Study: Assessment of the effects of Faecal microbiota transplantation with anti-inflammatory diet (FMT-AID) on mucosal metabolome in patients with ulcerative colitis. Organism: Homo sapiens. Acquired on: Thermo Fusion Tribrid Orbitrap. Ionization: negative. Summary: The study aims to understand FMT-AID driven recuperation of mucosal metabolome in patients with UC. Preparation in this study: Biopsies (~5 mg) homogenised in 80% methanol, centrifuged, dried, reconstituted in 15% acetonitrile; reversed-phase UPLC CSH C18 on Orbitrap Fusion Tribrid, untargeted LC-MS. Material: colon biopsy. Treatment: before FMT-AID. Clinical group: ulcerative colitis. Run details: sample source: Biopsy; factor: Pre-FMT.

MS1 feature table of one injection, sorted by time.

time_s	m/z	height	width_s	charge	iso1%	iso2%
599	574.423	2.3e4	34	1	35	-
599	265.181	1.3e4	16	-	-	-
599	88.040	9.7e3	48	-	-	-
601	215.165	7.8e4	9	-	-	-
601	326.766	7.1e4	5	-	-	-
601	309.207	6.5e4	9	-	-	-
601	498.290	5.5e4	78	-	-	-
601	339.167	4.9e4	7	-	-	-
601	375.185	3.6e4	158	-	-	-
601	407.188	2.4e4	66	-	-	-
601	548.298	1.6e4	14	-	-	-
601	195.139	1.2e4	16	-	-	-
601	240.132	1.1e4	23	-	-	-
601	295.138	1.0e4	96	-	-	-
601	126.031	9.1e3	16	-	-	-
603	571.289	5.7e4	153	-	-	-
603	380.281	4.2e4	9	-	-	-
603	599.501	2.9e4	36	1	35	-
603	383.176	2.3e4	11	-	-	-
603	369.174	2.3e4	71	-	-	-
603	118.927	2.3e4	20	-	-	-
603	535.360	1.8e4	45	-	-	-
603	311.158	1.7e4	12	-	-	-
603	297.208	1.6e4	25	-	-	-
603	394.175	1.3e4	53	-	-	-
603	201.113	1.0e4	23	-	-	-
603	153.019	9.4e3	52	-	-	-
605	347.184	7.3e4	5	-	-	-
605	264.088	5.2e4	7	-	-	-
605	377.273	4.2e4	86	-	-	-
605	363.254	4.1e4	9	-	-	-
605	435.296	3.8e4	9	-	-	-
605	239.165	3.2e4	11	-	-	-
605	539.279	2.3e4	7	-	-	-
605	389.254	1.7e4	9	-	-	-
605	669.460	1.6e4	46	-	-	-
605	529.313	1.3e4	16	-	-	-
605	215.129	1.1e4	12	-	-	-
607	271.192	7.4e4	7	-	-	-
607	367.192	5.0e4	7	-	-	-
607	283.192	2.0e4	53	-	-	-
607	399.185	1.0e4	48	-	-	-
607	266.148	9.6e3	20	-	-	-
607	553.321	8.7e3	9	-	-	-
607	325.238	8.6e3	18	-	-	-
608	483.273	9.3e4	144	-	-	-
608	534.357	5.9e4	45	-	-	-
608	597.305	5.5e4	82	1	29	-
608	327.192	5.0e4	130	-	-	-
608	265.083	4.2e4	7	-	-	-
608	239.068	3.2e4	7	-	-	-
608	483.333	2.8e4	7	-	-	-
608	347.200	2.6e4	9	-	-	-
608	499.293	1.8e4	69	-	-	-
608	626.537	1.4e4	25	-	-	-
608	255.160	1.3e4	11	-	-	-
608	580.495	1.2e4	27	-	-	-
608	165.019	1.1e4	109	-	-	-
608	265.157	8.2e3	20	-	-	-
610	475.268	8.3e4	5	-	-	-
610	389.237	7.4e4	14	-	-	-
610	299.149	6.4e4	144	-	-	-
610	600.324	5.2e4	80	-	-	-
610	257.212	4.3e4	11	-	-	-
610	91.013	3.6e4	20	-	-	-
610	267.197	3.2e4	11	-	-	-
610	255.197	1.7e4	20	-	-	-
610	574.479	1.4e4	43	-	-	-
610	511.274	1.1e4	36	-	-	-
610	810.566	9.9e3	29	-	-	-
610	378.277	8.2e3	18	-	-	-
612	402.359	7.3e4	9	1	21	-
612	377.210	2.1e4	11	-	-	-
612	470.349	1.5e4	7	-	-	-
612	414.323	1.5e4	7	-	-	-
612	297.163	1.2e4	27	-	-	-
614	281.212	8.5e4	7	-	-	-
614	315.197	7.9e4	7	-	-	-
614	323.169	3.3e4	57	-	-	-
614	187.942	1.7e4	222	-	-	-
614	311.109	1.5e4	57	-	-	-
614	112.999	9.2e3	20	-	-	-
616	353.201	7.1e4	146	-	-	-
616	363.254	4.4e4	9	-	-	-
616	229.181	3.4e4	21	-	-	-
616	129.936	3.3e4	77	-	-	-
616	369.228	2.0e4	16	-	-	-
616	523.287	1.9e4	142	-	-	-
616	232.932	1.4e4	215	-	-	-
616	885.551	1.4e4	112	-	-	-
616	207.103	1.3e4	116	-	-	-
616	101.941	1.2e4	68	-	-	-
616	114.990	9.6e3	21	-	-	-
616	596.293	9.4e3	27	-	-	-
617	276.197	7.0e4	5	-	-	-
617	477.250	5.5e4	11	-	-	-
617	831.596	5.0e4	116	-	-	-
617	173.539	3.8e4	23	-	-	-
617	510.292	2.1e4	61	-	-	-
617	297.163	1.3e4	7	-	-	-
617	733.551	1.1e4	12	-	-	-
619	383.223	7.1e4	9	-	-	-
619	305.212	5.2e4	9	-	-	-
619	173.926	4.6e4	77	-	-	-
619	325.196	1.8e4	39	-	-	-
619	356.979	1.5e4	14	-	-	-
619	379.269	1.5e4	110	-	-	-
619	610.542	1.4e4	64	-	-	-
619	771.519	1.1e4	9	-	-	-
619	138.056	1.0e4	27	-	-	-
619	815.554	1.0e4	27	-	-	-
619	269.131	8.3e3	12	-	-	-
621	285.207	5.6e4	9	-	-	-
621	241.181	3.7e4	14	-	-	-
621	175.078	1.3e4	123	-	-	-
621	353.180	1.2e4	53	-	-	-
621	413.201	9.1e3	12	-	-	-
623	291.160	5.2e4	14	-	-	-
623	427.216	2.6e4	149	-	-	-
623	855.596	2.6e4	119	-	-	-
623	309.153	2.6e4	149	-	-	-
623	311.158	2.1e4	96	-	-	-
623	305.189	1.8e4	11	-	-	-
623	736.529	1.2e4	9	-	-	-
623	481.257	1.1e4	73	-	-	-
624	589.350	4.8e4	7	-	-	-
624	328.162	3.6e4	135	2	38	-
624	408.312	3.4e4	7	-	-	-
624	511.304	2.3e4	125	-	-	-
624	339.215	2.3e4	12	-	-	-
624	325.173	2.0e4	45	-	-	-
624	339.254	1.2e4	23	-	-	-
624	297.143	9.8e3	18	-	-	-
624	371.190	9.2e3	20	-	-	-
624	339.188	8.2e3	25	-	-	-
626	376.156	8.1e4	7	-	-	-
626	473.333	4.8e4	7	-	-	-
626	90.994	3.6e4	37	-	-	-
626	341.233	3.1e4	9	-	-	-
626	405.205	1.7e4	9	-	-	-
626	287.223	1.4e4	12	-	-	-
626	341.270	9.2e3	12	-	-	-
626	383.353	7.9e3	11	-	-	-
628	353.216	2.8e4	52	-	-	-
628	319.214	1.4e4	9	-	-	-
628	297.163	1.2e4	7	-	-	-
630	301.217	7.2e4	7	-	-	-
630	355.205	5.8e4	11	-	-	-
630	91.005	5.6e4	16	-	-	-
630	306.117	2.6e4	7	-	-	-
630	378.242	2.5e4	14	-	-	-
630	357.202	1.6e4	9	-	-	-
630	449.186	1.4e4	7	-	-	-
630	286.185	1.2e4	9	-	-	-
630	397.169	7.9e3	27	-	-	-
632	311.223	7.0e4	9	-	-	-
632	91.013	3.5e4	20	-	-	-
632	90.994	3.0e4	30	-	-	-
632	263.165	9.3e3	9	-	-	-
633	243.197	5.5e4	9	-	-	-
633	103.004	8.8e3	20	-	-	-
635	358.145	4.5e4	7	-	-	-
635	407.257	3.0e4	21	-	-	-
635	484.276	2.3e4	128	-	-	-
635	283.228	2.3e4	12	-	-	-
635	337.184	2.0e4	133	-	-	-
635	409.272	1.9e4	14	-	-	-
635	777.549	1.3e4	76	-	-	-
635	140.035	9.0e3	23	-	-	-
637	778.561	9.2e4	84	-	-	-
637	830.593	9.2e4	119	-	-	-
637	285.244	6.2e4	9	-	-	-
637	305.176	5.8e4	16	1	19	-
637	854.593	5.0e4	116	-	-	-
637	653.345	4.4e4	7	-	-	-
637	328.184	2.6e4	130	-	-	-
637	562.315	2.6e4	7	-	-	-
637	341.207	2.4e4	126	-	-	-
637	600.522	1.6e4	30	-	-	-
637	780.568	1.2e4	77	-	-	-
639	360.161	7.6e4	7	-	-	-
639	474.263	4.8e4	11	-	-	-
639	349.169	2.0e4	7	-	-	-
639	724.520	2.0e4	101	-	-	-
639	283.137	1.3e4	126	-	-	-
639	333.245	8.9e3	64	-	-	-
639	112.023	8.2e3	18	-	-	-
640	413.231	1.6e4	7	-	-	-
640	130.929	1.4e4	23	-	-	-
640	329.270	1.2e4	7	-	-	-
640	325.238	1.1e4	11	-	-	-
640	115.923	8.3e3	9	-	-	-
642	503.265	2.0e4	52	-	-	-
642	311.179	2.0e4	73	-	-	-
642	325.196	1.9e4	37	-	-	-
642	749.575	1.4e4	44	-	-	-
642	311.229	1.3e4	68	-	-	-
642	297.163	1.3e4	34	-	-	-
642	354.204	1.2e4	137	-	-	-
642	325.248	1.2e4	68	-	-	-
642	544.450	1.1e4	48	-	-	-
642	670.473	9.7e3	23	-	-	-
642	481.354	9.7e3	12	-	-	-
642	126.031	9.6e3	16	-	-	-
644	554.479	6.5e4	21	1	36	-
644	746.514	5.5e4	66	-	-	-
644	779.565	4.3e4	85	-	-	-
644	333.184	2.8e4	9	-	-	-
644	361.206	1.9e4	9	-	-	-
644	500.297	1.1e4	11	-	-	-
644	327.291	1.0e4	23	-	-	-
644	906.617	8.2e3	9	-	-	-
646	852.577	7.3e4	96	1	52	-
646	584.527	6.9e4	73	1	36	-
646	243.197	4.8e4	9	-	-	-
646	284.223	2.8e4	9	-	-	-
646	239.060	1.8e4	14	-	-	-
646	662.332	1.6e4	11	-	-	-
646	832.599	1.5e4	87	-	-	-
646	760.559	1.5e4	16	-	-	-
646	467.315	1.1e4	44	-	-	-
646	608.526	1.1e4	36	-	-	-
646	775.597	8.0e3	14	-	-	-
648	568.266	8.5e4	20	1	28	-
648	397.227	3.2e4	130	-	-	-
648	403.262	2.7e4	116	-	-	-
648	337.206	2.3e4	139	-	-	-
648	500.300	2.0e4	16	-	-	-
648	500.306	9.8e3	11	-	-	-
648	479.278	9.2e3	46	-	-	-
648	511.274	8.4e3	37	-	-	-
648	666.060	8.0e3	41	-	-	-
648	184.916	7.7e3	20	-	-	-
649	829.581	6.6e4	114	-	-	-
649	341.196	6.2e4	126	-	-	-
649	742.540	5.9e4	112	1	50	-
649	526.315	5.3e4	9	-	-	-
649	438.263	4.9e4	9	-	-	-
649	423.252	3.9e4	126	-	-	-
649	699.517	1.4e4	55	-	-	-
649	574.498	1.2e4	53	-	-	-
649	709.408	1.2e4	11	-	-	-
651	299.223	5.4e4	16	-	-	-
651	612.331	5.0e4	7	1	41	-
651	509.396	3.8e4	7	-	-	-
651	421.227	3.2e4	128	-	-	-
651	255.233	1.9e4	36	-	-	-
651	371.190	9.9e3	14	-	-	-
651	415.216	8.9e3	20	-	-	-
653	711.423	9.1e4	11	1	39	-
653	529.281	7.5e4	7	1	27	-
653	333.221	5.6e4	11	-	-	-
653	632.318	3.8e4	11	-	-	-
653	367.247	2.7e4	9	-	-	-
653	592.266	2.1e4	18	-	-	-
653	656.319	1.8e4	11	-	-	-
653	555.273	1.7e4	121	-	-	-
653	65.370	1.6e4	11	-	-	-
653	335.218	1.6e4	7	-	-	-
655	600.204	2.2e4	18	-	-	-
655	325.174	1.8e4	126	-	-	-
655	399.185	1.1e4	18	-	-	-
655	701.513	1.0e4	41	-	-	-
655	133.014	9.6e3	34	-	-	-
655	267.044	8.3e3	14	-	-	-
655	138.056	7.8e3	16	-	-	-
655	136.892	7.8e3	16	-	-	-
655	159.030	7.3e3	14	-	-	-
656	727.418	5.2e4	11	1	42	-
656	489.286	5.1e4	18	1	30	-
656	544.266	3.9e4	9	-	-	-
656	353.216	2.8e4	69	-	-	-
656	532.277	9.6e3	60	-	-	-
656	269.131	9.5e3	59	-	-	-
656	733.551	9.2e3	20	-	-	-
656	773.535	8.8e3	27	-	-	-
656	339.188	7.5e3	12	-	-	-
658	383.190	3.9e4	21	-	-	-
658	725.403	3.5e4	7	-	-	-
658	568.495	2.5e4	25	-	-	-
658	552.331	2.4e4	9	-	-	-
658	435.288	1.8e4	100	-	-	-
658	381.338	1.4e4	27	-	-	-
658	416.229	1.3e4	116	-	-	-
658	311.108	1.3e4	62	-	-	-
658	325.120	1.2e4	96	-	-	-
658	747.400	9.9e3	7	-	-	-
660	419.257	8.9e4	128	-	-	-
660	449.268	6.3e4	119	-	-	-
660	464.278	5.3e4	9	-	-	-
660	503.298	5.2e4	25	-	-	-
660	748.530	4.6e4	75	1	53	-
660	614.332	3.5e4	7	-	-	-
660	355.195	1.6e4	146	-	-	-
660	790.539	1.1e4	41	-	-	-
660	100.935	9.2e3	27	-	-	-
660	100.922	8.1e3	16	-	-	-
660	291.160	7.9e3	30	-	-	-
660	267.152	7.7e3	28	-	-	-
660	171.012	7.0e3	11	-	-	-
662	375.231	5.6e4	116	-	-	-
662	614.347	4.6e4	9	-	-	-
662	434.268	3.5e4	9	-	-	-
662	91.013	3.0e4	12	-	-	-
662	698.514	2.5e4	92	-	-	-
662	421.272	1.3e4	101	-	-	-
662	395.263	1.3e4	87	-	-	-
662	466.330	1.2e4	7	-	-	-
662	477.247	1.1e4	12	-	-	-
662	300.034	1.1e4	27	-	-	-
662	402.250	1.0e4	62	-	-	-
662	168.030	9.6e3	20	-	-	-
664	283.264	8.2e4	21	1	21	-
664	451.283	4.1e4	123	-	-	-
664	747.518	3.4e4	68	-	-	-
664	257.212	3.4e4	9	-	-	-
664	470.198	3.3e4	23	-	-	-
664	561.355	1.8e4	7	-	-	-
664	594.282	1.8e4	12	-	-	-
664	412.192	1.7e4	25	-	-	-
664	329.270	1.6e4	21	-	-	-
664	810.530	1.2e4	80	-	-	-
664	581.499	1.1e4	12	-	-	-
664	431.195	1.0e4	20	-	-	-
664	725.533	9.2e3	36	-	-	-
664	569.498	9.0e3	14	-	-	-
664	242.176	8.5e3	21	-	-	-
665	325.238	2.0e4	9	-	-	-
665	349.275	1.9e4	11	-	-	-
665	377.246	1.7e4	123	-	-	-
665	769.503	9.7e3	39	-	-	-
665	118.992	6.6e3	12	-	-	-
667	530.302	6.5e4	12	-	-	-
667	590.347	5.6e4	9	1	35	-
667	494.362	4.2e4	23	1	31	-
667	480.310	3.4e4	9	-	-	-
667	422.268	2.6e4	9	-	-	-
667	626.277	2.5e4	7	-	-	-
667	532.299	1.5e4	7	-	-	-
667	433.272	1.5e4	105	-	-	-
667	112.023	8.6e3	12	-	-	-
667	156.066	7.1e3	20	-	-	-
669	485.283	7.6e4	114	-	-	-
669	552.204	3.7e4	5	-	-	-
669	90.994	3.5e4	20	-	-	-
669	313.275	1.9e4	9	-	-	-
669	453.263	1.3e4	130	-	-	-
669	185.118	1.1e4	71	-	-	-
669	775.550	1.0e4	57	-	-	-
669	353.306	9.9e3	21	-	-	-
669	125.035	9.2e3	57	-	-	-
671	299.031	7.9e4	59	-	-	-
671	513.322	5.6e4	9	-	-	-
671	653.406	5.3e4	7	1	50	-
671	368.281	5.2e4	7	-	-	-
671	437.268	3.8e4	135	-	-	-
671	640.347	3.1e4	9	-	-	-
671	420.260	2.2e4	125	-	-	-
671	381.247	2.0e4	109	-	-	-
671	771.519	1.6e4	73	-	-	-
671	424.256	1.1e4	52	-	-	-
671	749.582	9.4e3	28	-	-	-
671	375.275	8.0e3	20	-	-	-
671	112.999	7.9e3	20	-	-	-
672	738.508	1.9e4	60	-	-	-
672	596.295	1.3e4	32	-	-	-
672	321.220	1.1e4	98	-	-	-
672	737.533	1.0e4	39	-	-	-
672	321.211	9.8e3	52	-	-	-
672	812.546	9.4e3	32	-	-	-
672	850.561	7.1e3	9	-	-	-
674	173.539	5.8e4	34	-	-	-
674	474.286	3.6e4	112	-	-	-
674	367.231	2.2e4	123	-	-	-
674	450.271	1.7e4	114	-	-	-
674	319.228	1.5e4	9	-	-	-
674	786.530	1.4e4	100	-	-	-
674	389.210	1.4e4	126	-	-	-
674	812.582	1.0e4	36	-	-	-
674	818.592	9.3e3	20	-	-	-
676	634.334	5.2e4	9	-	-	-
676	788.545	4.5e4	103	1	47	-
676	598.337	4.1e4	9	-	-	-
676	401.246	3.6e4	112	-	-	-
678	77.270	5.2e4	7	-	-	-
678	741.434	5.1e4	7	1	45	-
678	758.424	3.3e4	7	-	-	-
678	77.381	2.1e4	7	-	-	-
678	281.249	1.2e4	121	-	-	-
678	342.265	1.1e4	9	-	-	-
680	578.219	4.4e4	9	-	-	-
680	304.084	2.8e4	7	-	-	-
680	486.286	2.6e4	101	-	-	-
680	335.264	2.3e4	96	-	-	-
680	608.252	2.1e4	9	-	-	-
680	239.060	9.5e3	9	-	-	-
680	608.430	8.9e3	9	-	-	-
681	361.215	5.2e4	11	-	-	-
681	392.229	2.9e4	141	-	-	-
681	91.013	2.5e4	9	-	-	-
